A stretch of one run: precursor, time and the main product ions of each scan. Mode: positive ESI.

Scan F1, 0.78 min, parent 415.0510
strong (>30%): 115.9655 149.0656 150.0666 179.0076 182.9736 200.9818 238.9975 241.8742 249.0559 257.0115 265.0171 267.0215 283.0386 312.0419 337.1064 348.3377 354.8269 369.0338 371.0396 391.0515 393.0076 415.0521

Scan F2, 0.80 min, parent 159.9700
strong (>30%): 97.0678 97.9675 102.0921 105.0375 106.9428 112.9558 112.9769 115.9694 118.0660 118.9402 128.9549 131.9700 135.9480 137.9883 141.0926 141.9595 143.9975 148.9607 149.0602
medium (5-30%): 129.0632

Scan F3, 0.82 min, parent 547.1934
strong (>30%): 337.1046 338.1101
medium (5-30%): 233.0785 339.1058
weak (<5%): 85.0662 154.8552 170.9148 183.2264 234.0762 261.1037 268.1302 338.1678 340.1000 340.1346 341.1148 377.0626 416.0629 426.0892 449.2133 472.1231 479.0245 517.1943

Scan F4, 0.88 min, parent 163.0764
strong (>30%): 105.0345 163.0772
medium (5-30%): 84.9618 86.0334 106.0341 125.9879 127.1485 129.0858 139.9850 144.9964 160.7962

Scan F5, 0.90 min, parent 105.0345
strong (>30%): 105.0351
medium (5-30%): 102.2449

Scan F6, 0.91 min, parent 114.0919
strong (>30%): 114.0946
medium (5-30%): 86.8947 105.8949

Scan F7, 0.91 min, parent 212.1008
strong (>30%): 149.0613
medium (5-30%): 105.0340 150.0632
weak (<5%): 106.0362 108.0909 119.0854 123.0475 125.0679 143.9998 151.0645 153.0915 157.0970 166.0947 169.0875 169.1056 169.1263 193.0882 193.1250 193.1573 194.1255 195.1460 212.0985

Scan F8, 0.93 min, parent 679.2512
strong (>30%): 337.1046 365.1372 366.1395
medium (5-30%): 239.0477 241.7383 337.1760 338.1136 339.1097 339.1426 351.4315 381.1074 509.2237
weak (<5%): 163.0793 281.0787 324.6682 335.2260 338.2530 347.0701 368.1302 471.2124 512.1977 546.8762

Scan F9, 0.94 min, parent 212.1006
strong (>30%): 105.0348 149.0611
medium (5-30%): 150.0645
weak (<5%): 86.0979 89.0632 91.0667 95.0513 99.0797 104.0436 106.0380 123.0421 125.0568 125.9911 142.0363 143.9954 151.0594 153.0946 168.1455 184.0373 193.0828 195.0018 195.1416

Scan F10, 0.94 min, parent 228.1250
strong (>30%): 149.0608 211.0985
medium (5-30%): 83.8987 84.9618 105.0346 110.1029 111.0840 119.0790 123.0818 129.0496 150.0663 151.0667 151.1278 163.1109 181.9518 186.9598 209.1551 212.1022
weak (<5%): 124.0806 137.1326 145.9242 183.0947

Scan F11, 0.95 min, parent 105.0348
strong (>30%): 105.0344
medium (5-30%): 95.0572 102.9536

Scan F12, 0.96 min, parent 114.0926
strong (>30%): 114.0919
medium (5-30%): 113.0615 114.0253 114.0635

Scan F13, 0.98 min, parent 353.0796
strong (>30%): 105.0331 131.0717 167.1081 177.1612 190.0397 197.0221 197.0416 234.0730 236.9559 239.1334 239.8964 256.9986 267.0538 283.0314 285.0684 309.1200 324.0341 331.2231 351.1468 351.2216 353.0777
medium (5-30%): 218.1581

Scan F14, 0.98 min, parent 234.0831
strong (>30%): 95.9429 128.9863 187.0237 188.1263 199.1512 214.9112 225.1692 234.0828
medium (5-30%): 105.0394 159.8119 176.1202 189.0490 189.0763 197.0528 199.0923 203.0696 210.7988 210.9546 212.0793 218.0818 219.1840 221.2253

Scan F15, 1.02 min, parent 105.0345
strong (>30%): 105.0344
medium (5-30%): 82.0266 84.9582 90.0207

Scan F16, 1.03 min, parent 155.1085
strong (>30%): 105.0351 109.0293 109.1019 111.0813 112.9876 113.9638 120.0420 126.0682 126.8417 132.0592 137.1118 139.0693 149.0555 155.1075
medium (5-30%): 97.0620 109.0625 113.1123 125.0992 128.0738

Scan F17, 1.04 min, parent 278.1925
strong (>30%): 125.0992 182.1305 195.0464 233.1398 259.9746 278.1937
medium (5-30%): 105.0315 105.0682 106.0772 123.1194 153.0696 173.1286 179.0806 191.0832 192.0706 203.0985 205.1005 218.1116 219.1138 230.9061 261.1490 267.0520

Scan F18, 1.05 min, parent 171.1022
strong (>30%): 83.0886 84.9654 97.1011 99.0441 102.0238 102.9717 107.0909 111.0498 113.0932 125.0940 125.9900 126.1351 135.0270 135.1148 137.0977 142.1239 152.0701 152.0995 152.9662 155.1015 163.0576 171.0987

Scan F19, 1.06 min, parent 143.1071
strong (>30%): 84.9618 97.0988 98.0889 107.0827 118.9597 125.0168 125.0971 125.9878 127.0790
medium (5-30%): 97.0698 101.9897 116.0679 125.0635 125.1191

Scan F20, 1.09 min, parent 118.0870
strong (>30%): 118.0866
medium (5-30%): 100.0377

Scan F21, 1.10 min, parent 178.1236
strong (>30%): 91.0553 128.9593 178.1228
medium (5-30%): 119.0486 146.9657 150.0203 160.1011 160.9978 167.9779
weak (<5%): 106.1016

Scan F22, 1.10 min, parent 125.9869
strong (>30%): 84.9617 88.9319 95.0590 99.0836 106.9921 109.0997

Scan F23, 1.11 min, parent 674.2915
strong (>30%): 105.0354 149.0583 163.0766 343.1571 344.1595 365.1443
medium (5-30%): 150.0592 245.0099 249.0716 295.0386 322.0835 332.1440 352.8078 354.0335 378.2022 386.9974 434.0703 463.0406 463.1304 485.0736 491.0550 572.0910

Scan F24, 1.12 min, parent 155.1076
strong (>30%): 77.0385 85.0296 95.0494 95.0843 96.0910 97.0404 97.0649 99.0461 99.0797 105.0314 109.1020 111.0791 118.9988 127.0723 128.1097 131.9837 137.0698 137.1007 143.0349 143.0544 145.0179 152.0432

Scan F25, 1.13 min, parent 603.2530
strong (>30%): 183.0221 212.9170 248.9400 248.9871 249.0404 261.1024 268.1011 286.1606 291.1150 301.0961 314.0680 337.1062 338.0928 338.1294 362.9841 365.0549 365.1328 367.1468 410.0563 413.0438 432.0477 437.0451

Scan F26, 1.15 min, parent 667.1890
strong (>30%): 163.0727 165.0639 171.1202 253.0307 264.2514 281.1686 306.2992 323.2333 337.1028 338.0999 351.2078 353.0781 354.0959 355.2778 367.2076 389.0767 426.9719 445.0981 460.0809 478.0417 544.0949 622.3154

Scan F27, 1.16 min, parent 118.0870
strong (>30%): 118.0884
medium (5-30%): 109.0519 113.0149

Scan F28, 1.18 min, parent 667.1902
strong (>30%): 197.0417 211.0298 224.0788 293.9980 337.1008 338.1144 350.1393 351.1406 352.1305 353.0773 353.1239 354.0782 355.0665 361.4439 384.1049 409.1620 531.9635 548.6436 573.3087 639.0587
medium (5-30%): 132.1093 407.0657

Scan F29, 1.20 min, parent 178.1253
strong (>30%): 91.0592 101.9496 119.0500 138.0561 143.0688 143.1061 147.0382 150.0145 155.9805 157.0772
medium (5-30%): 95.0630 176.0704

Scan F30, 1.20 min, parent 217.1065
strong (>30%): 99.0462 105.0337 106.0339 144.0047 154.9296 157.0797 160.9929 161.9946 165.0870 179.0025 181.0817 181.1367 183.1059 184.0051 195.0515 197.0123 200.0745 204.0286 204.0597 207.0638 215.0206 217.1047

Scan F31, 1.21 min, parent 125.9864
strong (>30%): 81.0735 84.9623 95.0864 99.0845 102.9739 106.9430 109.0294 110.0113
medium (5-30%): 106.9883

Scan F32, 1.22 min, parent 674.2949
strong (>30%): 163.0786 365.1427
medium (5-30%): 151.0719 163.1016 164.0839 274.6971 301.1242 307.9232 315.1357 316.1187 326.2072 343.1642 344.1527 359.2374 375.9835 426.9606 449.9520 461.2596 463.1571 464.0388 504.2665 548.8920

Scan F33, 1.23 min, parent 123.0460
strong (>30%): 79.0706 88.0234 100.0379 105.0785 111.0362 123.0451
medium (5-30%): 79.0158 82.0267 97.9435 102.0330 109.0398

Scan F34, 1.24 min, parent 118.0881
strong (>30%): 118.0882
medium (5-30%): 117.0939 118.0639 118.1223 118.1525

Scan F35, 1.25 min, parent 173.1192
strong (>30%): 95.0880 97.0679 127.0747 137.0676 137.0955 139.0787 154.1241 155.0682 155.1073 156.1096
medium (5-30%): 102.0902 102.8791

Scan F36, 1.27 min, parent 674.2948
strong (>30%): 105.0313 149.0634 163.0779 225.1423 294.0183 315.1234 337.1087 343.1547 343.2010 344.1568 360.1823 453.0806 476.0355 488.9953 517.1804 561.0847 637.2105
medium (5-30%): 150.0689 164.0768 249.0472 339.1093 431.1303

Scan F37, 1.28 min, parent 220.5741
strong (>30%): 105.0306 121.1135 127.1170 131.0853 137.1371 160.9893 179.1112 187.0971 201.1360 209.0591 218.9545 219.0516
medium (5-30%): 186.9747 198.9773

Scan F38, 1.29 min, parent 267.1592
strong (>30%): 95.0705 99.0459 105.0373 108.0452 122.0581 125.0988 137.0997 163.1511 165.0686 173.1568 198.9490 209.1163 210.1179 221.1186 229.0724 231.1470 232.1424 233.1157 239.0010 249.1497 249.1902 255.9255

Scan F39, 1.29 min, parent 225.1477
strong (>30%): 105.0352 127.0877 127.1168 129.0583 137.1369 141.9293 141.9601 145.0199 159.9675 160.9722 165.0993 204.0677 207.1392 225.1451
medium (5-30%): 91.0589 109.1078 139.1111 151.1274 181.0503 182.9813 209.1480

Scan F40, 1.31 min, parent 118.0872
strong (>30%): 118.0890
medium (5-30%): 77.0052 101.0182 113.9190

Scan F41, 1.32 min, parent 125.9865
strong (>30%): 84.9626 98.0593 99.0776 102.0257 121.0348
medium (5-30%): 98.1065

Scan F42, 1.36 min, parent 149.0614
strong (>30%): 149.0610
medium (5-30%): 105.0346
weak (<5%): 88.0175 88.0529 106.0426 106.8646 106.9242 113.1501 113.9699 132.0018 132.0452

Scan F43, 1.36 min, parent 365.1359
strong (>30%): 365.1376
medium (5-30%): 109.0622 179.0819 181.0880 209.1166 231.1322 239.0473 243.0874 244.1051 257.0910 285.0616 291.2028 303.1169 319.1751 330.0447 339.7391 340.2193 343.2068 345.1688 362.7260
weak (<5%): 345.0063 361.4135

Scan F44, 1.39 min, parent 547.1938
strong (>30%): 337.1060
medium (5-30%): 233.0786 338.1093
weak (<5%): 85.1046 172.0157 226.0528 231.1320 233.1219 234.0753 235.0897 238.0371 250.9477 261.1097 282.7938 330.8973 337.1607 338.3261 338.4066 339.1063 395.8891 407.0613 461.2664

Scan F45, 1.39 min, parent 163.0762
strong (>30%): 105.0342 106.0400 163.0766
medium (5-30%): 77.9799 100.0753 101.0441 104.9823 105.0719 119.0788 121.9703 139.9823 143.9996 149.9909 150.9247

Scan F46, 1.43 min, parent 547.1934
strong (>30%): 337.1060
medium (5-30%): 233.0811 338.1100
weak (<5%): 89.8642 161.1189 229.0488 232.7521 234.0894 236.1856 267.0605 278.0971 284.0191 336.8182 337.8238 339.1165 340.1135 343.1482 375.1621 406.9938 407.0574 531.2030 545.1388

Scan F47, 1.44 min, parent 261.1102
strong (>30%): 261.1112
medium (5-30%): 81.0393 99.0401 100.9404 105.0314 107.0826 127.1081 139.0856 141.0949 175.1483 179.0517 181.0186 194.9268 204.9864 205.0462 217.1114 227.1664 235.0962 240.0475 243.1621 243.1931 248.2222

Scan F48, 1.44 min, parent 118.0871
strong (>30%): 118.0870
medium (5-30%): 101.0323 109.2472

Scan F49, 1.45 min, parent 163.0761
strong (>30%): 105.0348 163.0772
medium (5-30%): 79.0508 80.9443 94.0749 95.0511 95.0860 97.9923 106.0339 123.0837 136.9532 140.9860 143.9925 145.1253 149.0162 160.9875
weak (<5%): 84.9305

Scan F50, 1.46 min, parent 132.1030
strong (>30%): 86.0975 132.1034
medium (5-30%): 100.0256 109.0228 111.0223 113.9614

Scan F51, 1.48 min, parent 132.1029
strong (>30%): 86.0970 87.1005 113.9629 132.1055
medium (5-30%): 115.0741

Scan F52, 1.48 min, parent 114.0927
strong (>30%): 114.0922
medium (5-30%): 96.0813

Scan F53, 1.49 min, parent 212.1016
strong (>30%): 149.0610
medium (5-30%): 105.0349 150.0638
weak (<5%): 85.0644 96.8838 106.0361 108.0558 109.1060 119.9113 125.9833 126.8640 127.1530 131.0832 137.1023 150.0138 151.0662 165.1303 166.0564 175.1088 183.0893 193.0745 194.1256

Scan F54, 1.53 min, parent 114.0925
strong (>30%): 114.0926
medium (5-30%): 96.0833

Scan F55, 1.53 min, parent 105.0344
strong (>30%): 105.0354
medium (5-30%): 84.3454 90.5269 92.5237 94.5269 100.5295

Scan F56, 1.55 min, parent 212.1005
strong (>30%): 105.0347 149.0606
medium (5-30%): 106.0381 150.0642
weak (<5%): 89.0632 105.9666 109.0624 123.0686 133.1075 135.1195 141.8657 143.9951 147.1297 148.9922 149.8500 151.0641 151.1083 169.0877 171.1047 175.0089 193.1464 195.1323

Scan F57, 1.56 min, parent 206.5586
strong (>30%): 86.9559 105.0326 111.0477 118.9489 129.0271 149.0977 153.0916 189.1121 195.0534 196.0838 205.0491

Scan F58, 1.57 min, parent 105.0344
strong (>30%): 105.0364
medium (5-30%): 79.0174 84.3892 88.1426 92.4702 94.7144 101.5305

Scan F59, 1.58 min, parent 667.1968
strong (>30%): 353.0772 354.0836
medium (5-30%): 300.0484 312.3266 313.0190 314.1067 337.0991 338.0965 351.0180 351.1260 352.3489 355.0855 366.9792 396.0402 424.9577 457.2416 469.0445 499.8338 537.0792 592.0949 609.3616 633.5134

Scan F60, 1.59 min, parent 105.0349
strong (>30%): 105.0350
medium (5-30%): 83.7914 90.5232 101.5306

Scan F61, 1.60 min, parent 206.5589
strong (>30%): 105.0328 117.0660 129.0566 149.0725 163.0654 171.1049 179.0011 187.1166 199.1966
medium (5-30%): 137.1026 163.9474 179.0771 197.0031
weak (<5%): 171.0399

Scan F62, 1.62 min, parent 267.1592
strong (>30%): 209.1225 267.1601
medium (5-30%): 95.0884 111.0815 151.1135 153.0575 156.1844 171.1181 175.1198 189.0906 205.1208 211.9324 214.1404 221.1551 231.1028 245.0666 247.1560 249.1508 251.2039 251.2260 252.1595 264.2747

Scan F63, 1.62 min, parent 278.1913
strong (>30%): 153.0772 195.0522 233.1284 251.0937 278.1940
medium (5-30%): 87.0433 91.0517 92.0579 93.0735 105.0714 115.0744 117.0726 118.0835 143.1261 172.1103 191.0834 203.0958 219.0347 235.1517 250.0710 269.1019 275.0696

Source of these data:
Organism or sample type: Homo sapiens
Acquired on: maXis
Preparation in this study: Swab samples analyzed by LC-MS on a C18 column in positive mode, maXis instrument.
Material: skin swab, foot
Method: C18 column, positive mode, maXis
Dataset: Surferbiome London
Accession: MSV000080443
